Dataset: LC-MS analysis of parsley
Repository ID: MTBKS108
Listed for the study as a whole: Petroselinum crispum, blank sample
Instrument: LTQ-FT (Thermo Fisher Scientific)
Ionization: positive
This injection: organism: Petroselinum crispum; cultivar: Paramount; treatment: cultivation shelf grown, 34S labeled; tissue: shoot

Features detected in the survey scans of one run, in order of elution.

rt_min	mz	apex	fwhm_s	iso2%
47.63	438.742	1.2e5	11	-
47.63	108.558	1.1e5	16	-
47.63	1254.794	1.1e5	9	-
47.63	440.109	1.0e5	9	-
47.63	258.671	1.0e5	8	-
47.63	145.367	9.8e4	11	-
47.63	187.392	9.1e4	9	-
47.63	258.828	8.3e4	17	-
47.63	440.569	8.1e4	15	-
47.63	100.497	7.7e4	19	-
47.63	119.038	7.6e4	17	-
47.63	100.521	7.5e4	17	-
47.63	296.878	7.4e4	11	-
47.63	187.226	7.4e4	19	-
47.63	360.435	7.4e4	17	-
47.63	145.366	7.3e4	11	-
47.63	360.314	7.3e4	11	-
47.63	145.316	7.2e4	11	-
47.63	296.960	7.0e4	17	-
47.63	118.838	6.9e4	13	-
47.63	100.569	6.9e4	11	-
47.63	258.513	6.8e4	11	-
47.63	145.417	6.7e4	13	-
47.63	326.331	6.6e4	9	-
47.63	119.072	6.3e4	17	-
47.63	145.316	6.1e4	19	-
47.63	216.503	6.1e4	20	-
47.63	145.365	5.7e4	17	-
47.63	147.917	5.0e4	17	-
47.63	439.664	4.9e4	15	-
47.63	1251.081	4.7e4	17	-
47.63	262.619	4.5e4	17	-
47.63	439.205	4.5e4	11	-
47.63	100.592	4.3e4	11	-
47.63	262.455	4.0e4	19	-
47.63	100.616	3.8e4	15	-
47.63	100.545	3.7e4	19	-
47.63	258.667	3.6e4	15	-
47.63	100.617	3.6e4	13	-
47.63	185.987	3.5e4	9	-
47.63	100.568	3.4e4	19	-
47.63	304.054	2.9e4	17	-
47.63	144.100	2.7e4	13	-
47.63	145.467	2.7e4	16	-
47.63	350.395	2.6e4	13	-
47.63	429.581	2.6e4	13	-
47.63	650.923	2.5e4	24	-
47.63	650.938	2.4e4	24	-
47.63	440.578	2.3e4	8	-
47.63	651.406	2.3e4	15	-
47.63	650.891	2.0e4	26	-
47.63	650.762	1.7e4	21	-
47.66	130.195	1.3e5	13	-
47.66	217.278	1.3e5	20	-
47.66	1258.518	1.1e5	8	-
47.66	187.641	7.0e4	15	-
47.66	216.941	6.8e4	20	-
47.66	441.029	6.6e4	11	-
47.66	100.497	6.4e4	19	-
47.66	258.987	6.0e4	17	-
47.66	145.317	5.9e4	17	-
47.66	100.593	5.8e4	15	-
47.66	145.266	5.5e4	13	-
47.66	144.149	5.5e4	17	-
47.66	145.416	4.8e4	13	-
47.66	130.154	4.8e4	19	-
47.66	258.197	4.5e4	13	-
47.66	118.839	4.5e4	8	-
47.66	217.036	4.4e4	13	-
47.66	155.331	4.4e4	20	-
47.66	171.009	4.4e4	20	-
47.66	130.476	4.3e4	22	-
47.66	155.264	4.0e4	20	-
47.66	119.005	3.7e4	17	-
47.66	171.091	3.7e4	20	-
47.66	145.416	3.6e4	19	-
47.66	130.355	3.6e4	26	-
47.66	258.354	3.4e4	17	-
47.66	258.825	3.0e4	15	-
47.66	1344.871	3.0e4	15	-
47.66	130.354	3.0e4	21	-
47.66	438.751	2.7e4	15	-
47.66	649.112	2.7e4	24	-
47.66	119.139	2.7e4	13	-
47.66	429.572	2.5e4	15	-
47.66	651.384	2.5e4	26	-
47.66	100.641	2.4e4	15	-
47.66	162.481	2.3e4	13	-
47.66	650.928	2.3e4	22	-
47.66	144.197	2.2e4	13	-
47.66	650.933	2.2e4	31	-
47.66	650.918	2.2e4	26	-
47.66	130.116	2.1e4	17	-
47.66	650.907	2.1e4	21	-
47.66	650.901	2.0e4	26	-
47.66	325.845	2.0e4	20	-
47.66	145.516	2.0e4	17	-
47.66	650.859	2.0e4	13	-
47.66	651.456	1.9e4	15	-
47.66	650.871	1.9e4	21	-
47.69	130.274	1.3e5	22	-
47.69	162.981	6.4e4	13	-
47.69	118.905	6.1e4	13	-
47.69	118.938	5.9e4	13	-
47.69	100.473	5.9e4	19	-
47.69	118.771	5.4e4	19	-
47.69	613.850	4.5e4	8	-
47.69	843.092	4.4e4	35	-
47.69	581.544	4.3e4	11	-
47.69	649.958	4.2e4	24	-
47.69	162.604	4.1e4	19	-
47.69	517.716	4.0e4	87	-
47.69	552.468	4.0e4	11	-
47.69	519.210	4.0e4	36	-
47.69	100.545	3.9e4	19	-
47.69	690.578	3.8e4	13	-
47.69	562.949	3.8e4	38	-
47.69	614.737	3.7e4	87	-
47.69	100.450	3.7e4	20	-
47.69	612.644	3.2e4	87	-
47.69	562.070	3.2e4	88	-
47.69	750.200	3.0e4	38	-
47.69	324.839	3.0e4	20	-
47.69	516.973	3.0e4	88	-
47.69	655.212	2.8e4	19	-
47.69	677.017	2.6e4	53	-
47.69	748.640	2.5e4	38	-
47.69	560.321	2.5e4	53	-
47.69	675.746	2.4e4	38	-
47.69	747.087	2.4e4	38	-
47.69	650.881	2.2e4	32	-
47.69	650.896	2.2e4	27	-
47.69	171.037	2.1e4	13	-
47.69	651.548	1.9e4	19	-
47.73	162.730	1.3e5	15	-
47.73	216.611	1.2e5	15	-
47.73	217.173	9.0e4	16	-
47.73	646.158	8.2e4	12	-
47.73	651.346	8.0e4	35	-
47.73	656.229	7.5e4	8	-
47.73	324.833	7.1e4	19	-
47.73	654.313	5.5e4	33	-
47.73	657.230	5.3e4	19	-
47.73	162.605	5.1e4	20	-
47.73	100.474	5.0e4	19	-
47.73	648.027	4.9e4	35	-
47.73	1302.282	4.4e4	8	-
47.73	648.138	4.1e4	10	-
47.73	964.817	4.0e4	46	-
47.73	296.833	3.8e4	12	-
47.73	962.239	3.6e4	46	-
47.73	129.995	3.5e4	17	-
47.73	100.545	3.5e4	19	-
47.73	967.410	3.4e4	42	-
47.73	650.347	3.3e4	20	-
47.73	100.521	3.1e4	20	-
47.73	216.615	3.0e4	20	-
47.73	959.675	2.9e4	36	-
47.73	561.194	2.7e4	88	-
47.73	645.217	2.6e4	19	-
47.73	163.106	2.5e4	20	-
47.73	1127.624	2.2e4	18	-
47.73	673.219	2.1e4	24	-
47.73	118.638	2.0e4	8	-
47.77	652.200	1.4e5	22	-
47.77	650.111	1.3e5	22	-
47.77	118.871	1.3e5	19	-
47.77	118.805	1.2e5	18	-
47.77	650.195	1.2e5	20	-
47.77	162.668	1.2e5	24	-
47.77	656.217	8.2e4	20	-
47.77	360.501	7.6e4	20	-
47.77	297.250	7.4e4	20	-
47.77	118.905	7.4e4	16	-
47.77	360.863	6.6e4	20	-
47.77	297.005	6.5e4	20	-
47.77	324.828	4.5e4	22	-
47.77	216.839	3.6e4	22	-
47.77	297.087	3.5e4	20	-
47.77	297.169	3.5e4	20	-
47.77	360.742	3.4e4	20	-
47.77	441.953	3.4e4	17	-
47.77	360.622	3.3e4	20	-
47.77	145.267	3.2e4	18	-
47.77	1247.388	3.2e4	15	-
47.77	130.114	3.1e4	19	-
47.77	217.147	3.1e4	20	-
47.77	262.289	3.1e4	17	-
47.77	216.280	3.0e4	8	-
47.77	108.390	2.8e4	17	-
47.77	217.190	2.7e4	20	-
47.77	186.730	2.7e4	8	-
47.77	162.542	2.6e4	12	-
47.77	270.888	2.4e4	17	-
47.77	147.969	2.3e4	17	-
47.77	271.236	2.3e4	17	-
47.77	108.669	2.2e4	10	-
47.80	186.978	1.3e5	19	-
47.80	216.613	1.3e5	22	-
47.80	130.436	1.0e5	16	-
47.80	186.895	9.6e4	8	-
47.80	118.737	8.7e4	20	-
47.80	100.498	7.6e4	8	-
47.80	187.309	7.4e4	10	-
47.80	1298.324	7.2e4	24	-
47.80	130.035	7.1e4	16	-
47.80	216.832	6.5e4	14	-
47.80	100.522	6.0e4	8	-
47.80	162.983	6.0e4	8	-
47.80	118.704	5.8e4	10	-
47.80	100.473	5.7e4	20	-
47.80	649.133	4.9e4	22	-
47.80	162.982	4.8e4	24	-
47.80	145.267	4.7e4	19	-
47.80	186.813	4.6e4	17	-
47.80	326.343	4.2e4	24	-
47.80	216.830	4.1e4	17	-
47.80	262.457	4.0e4	16	-
47.80	100.449	3.9e4	19	-
47.80	613.857	3.5e4	12	-
47.80	661.368	3.4e4	13	-
47.80	262.292	3.4e4	19	-
47.80	649.963	3.2e4	16	-
47.80	441.489	3.1e4	17	-
47.80	552.473	3.1e4	12	-
47.80	581.550	3.1e4	12	-
47.80	262.126	3.0e4	17	-
47.80	690.586	2.7e4	12	-
47.80	163.107	2.5e4	19	-
47.80	145.216	1.9e4	17	-
47.80	736.623	1.8e4	12	-
47.80	108.669	1.7e4	22	-
47.83	1297.339	1.2e5	16	-
47.83	260.591	1.1e5	16	-
47.83	434.658	1.1e5	16	-
47.83	1305.351	1.1e5	16	-
47.83	210.964	9.0e4	9	-
47.83	712.922	8.8e4	9	-
47.83	434.548	7.6e4	24	-
47.83	260.631	7.5e4	24	-
47.83	132.664	5.3e4	9	-
47.83	127.893	5.0e4	11	-
47.83	223.416	4.9e4	11	-
47.83	210.630	4.4e4	11	-
47.83	711.942	4.3e4	11	-
47.83	132.539	4.2e4	7	-
47.83	132.706	3.5e4	11	-
47.83	128.087	2.8e4	7	-
47.83	100.223	2.7e4	11	-
47.83	224.008	2.7e4	7	-
47.83	717.986	2.7e4	11	-
47.83	118.470	2.6e4	9	-
47.83	260.110	2.2e4	9	-
47.83	433.322	2.1e4	11	-
47.86	223.652	1.3e5	11	-
47.86	127.971	1.3e5	11	-
47.86	108.557	1.2e5	24	-
47.86	650.960	9.6e4	24	-
47.86	651.351	9.2e4	28	-
47.86	714.127	7.4e4	9	-
47.86	186.150	6.4e4	16	-
47.86	144.743	6.3e4	16	-
47.86	433.766	6.3e4	16	-
47.86	260.270	6.2e4	16	-
47.86	646.168	6.0e4	14	-
47.86	186.068	6.0e4	18	-
47.86	144.694	5.8e4	26	-
47.86	223.512	4.8e4	9	-
47.86	435.106	4.6e4	14	-
47.86	433.656	4.1e4	16	-
47.86	144.756	4.1e4	16	-
47.86	186.130	4.1e4	16	-
47.86	186.048	3.9e4	24	-
47.86	260.310	3.9e4	16	-
47.86	144.706	3.6e4	26	-
47.86	326.332	3.4e4	16	-
47.86	260.792	3.0e4	7	-
47.89	211.050	1.1e5	7	-
47.89	716.772	1.1e5	7	-
47.89	599.930	8.8e4	5	-
47.89	596.543	8.5e4	7	-
47.89	132.622	6.6e4	7	-
47.89	223.534	6.2e4	9	-
47.89	127.932	6.0e4	9	-
47.89	223.631	5.4e4	9	-
47.89	128.055	5.3e4	9	-
47.89	210.859	5.2e4	9	-
47.89	711.722	5.2e4	9	-
47.89	128.017	4.9e4	9	-
47.89	132.581	4.7e4	7	-
47.89	260.752	4.7e4	16	-
47.89	463.128	3.7e4	14	-
47.89	311.792	2.8e4	7	-
47.89	185.986	2.7e4	7	-
47.89	311.787	2.6e4	9	-
47.89	144.644	2.6e4	7	-
47.89	312.022	2.5e4	12	-
47.89	159.271	2.2e4	7	-
47.89	159.270	2.2e4	7	-
47.89	340.646	2.0e4	7	-
47.89	1303.196	2.0e4	8	-
47.89	434.005	1.6e4	10	-
47.92	217.282	8.8e4	24	-
47.92	130.316	8.0e4	24	-
47.92	130.356	5.8e4	11	-
47.92	519.118	3.8e4	24	-
47.92	1302.215	1.8e4	17	-
47.96	646.201	1.1e5	24	-
47.96	656.184	1.0e5	24	-
47.96	646.221	4.7e4	13	-
47.96	641.305	4.7e4	15	-
47.96	656.164	4.7e4	13	-
47.96	661.311	4.5e4	15	-
47.96	641.321	4.2e4	22	-
47.96	434.205	2.1e4	29	-
47.99	661.271	4.4e4	8	-
47.99	641.343	4.3e4	8	-
47.99	462.237	2.8e4	15	-
47.99	647.193	2.2e4	10	-
48.03	1301.211	4.5e4	17	-
48.03	1301.253	2.9e4	15	-
48.03	613.826	2.0e4	12	-
48.03	581.522	1.8e4	10	-
48.03	686.217	1.6e4	14	-
48.03	1301.404	1.6e4	10	-
48.06	325.835	3.0e4	12	-
48.06	552.447	1.6e4	10	-
48.09	535.114	2.1e4	14	-
48.09	557.156	1.8e4	16	-
48.12	332.918	2.0e4	15	-
48.12	598.269	1.7e4	22	-
48.12	526.138	1.7e4	20	-
48.15	613.853	2.1e4	12	-
48.15	119.650	1.9e4	19	-
48.19	682.144	5.2e4	8	-
48.19	434.185	2.1e4	21	-
48.23	301.073	4.2e4	10	-
48.23	318.511	2.6e4	21	-
48.23	690.576	1.8e4	13	-
48.23	399.168	1.8e4	23	-
48.25	581.537	2.1e4	15	-
48.25	552.461	1.9e4	13	-
48.31	463.128	1.2e5	11	-
48.31	1361.271	2.3e4	20	-
48.31	291.136	2.1e4	26	-
48.34	502.270	6.0e4	14	-
48.34	598.206	4.9e4	24	-
48.34	1361.224	3.5e4	48	-
48.37	651.143	7.6e4	9	-
48.37	651.180	3.1e4	9	-
48.43	612.251	8.2e4	22	-
48.49	613.855	2.7e4	20	-
48.49	581.548	2.4e4	13	-
48.49	552.474	2.3e4	7	-
48.49	526.167	2.2e4	7	-
48.49	480.411	1.9e4	24	-
48.49	446.158	1.7e4	11	-
48.52	227.173	8.7e4	8	-
48.52	670.643	3.6e4	17	-
48.52	670.686	3.5e4	15	-
48.52	692.023	3.5e4	9	-
48.52	691.977	3.3e4	9	-
48.52	464.254	2.3e4	15	-
48.52	676.862	2.1e4	15	-
48.52	526.156	2.1e4	46	-
48.52	692.049	2.0e4	15	-
48.52	690.575	2.0e4	26	-
48.52	687.563	1.8e4	15	-
48.52	681.332	1.6e4	26	-
48.56	227.174	1.3e5	8	-
48.56	679.164	1.2e5	9	-
48.56	226.950	1.1e5	8	-
48.56	675.873	1.0e5	13	-
48.56	136.278	9.9e4	8	-
48.56	136.318	9.3e4	8	-
48.56	686.542	9.1e4	15	-
48.56	680.955	7.1e4	21	-
48.56	681.378	6.6e4	20	-
48.56	226.839	6.5e4	8	-
48.56	678.167	6.5e4	9	-
48.56	340.339	5.7e4	8	-
48.56	170.359	5.4e4	8	-
48.56	340.835	5.1e4	8	-
48.56	340.333	5.0e4	8	-
48.56	675.895	4.7e4	17	-
48.56	170.358	4.7e4	8	-
48.56	686.520	4.3e4	17	-
48.56	340.847	4.3e4	8	-
48.56	113.559	4.0e4	8	-
48.56	685.200	3.9e4	9	-
48.56	340.345	3.6e4	8	-
48.56	136.157	3.4e4	8	-
48.56	446.600	3.3e4	8	-
48.56	113.559	3.3e4	8	-
48.56	445.738	3.3e4	8	-
48.56	170.361	3.3e4	8	-
48.56	193.231	3.2e4	8	-
48.56	193.150	3.2e4	8	-
48.56	1443.678	3.2e4	8	-
48.56	113.587	3.2e4	8	-
